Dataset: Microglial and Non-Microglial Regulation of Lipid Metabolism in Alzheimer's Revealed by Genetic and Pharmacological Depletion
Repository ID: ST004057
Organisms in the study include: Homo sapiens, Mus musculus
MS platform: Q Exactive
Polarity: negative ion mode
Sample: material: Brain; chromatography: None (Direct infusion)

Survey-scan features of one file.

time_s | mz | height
238 | 792.934 | 2.4e4
238 | 629.544 | 2.4e4
238 | 603.473 | 2.4e4
238 | 976.926 | 2.2e4
238 | 904.927 | 2.1e4
238 | 804.935 | 2.1e4
238 | 825.521 | 2.1e4
238 | 581.291 | 2.0e4
238 | 874.487 | 2.0e4
238 | 876.619 | 2.0e4
238 | 684.584 | 2.0e4
238 | 960.931 | 1.9e4
238 | 860.938 | 1.9e4
238 | 876.933 | 1.9e4
238 | 878.520 | 1.9e4
238 | 902.518 | 1.9e4
238 | 621.286 | 1.9e4
238 | 850.606 | 1.8e4
238 | 936.915 | 1.8e4
238 | 878.494 | 1.8e4
238 | 782.526 | 1.8e4
238 | 721.502 | 1.8e4
238 | 884.445 | 1.8e4
238 | 776.940 | 1.7e4
238 | 893.580 | 1.7e4
238 | 805.472 | 1.6e4
238 | 546.312 | 1.6e4
238 | 836.471 | 1.5e4
238 | 747.433 | 1.5e4
238 | 662.536 | 1.5e4
238 | 734.532 | 1.5e4
238 | 604.513 | 1.5e4
238 | 888.932 | 1.4e4
238 | 910.548 | 1.3e4
238 | 850.567 | 1.3e4
238 | 946.578 | 1.3e4
238 | 523.228 | 1.0e4
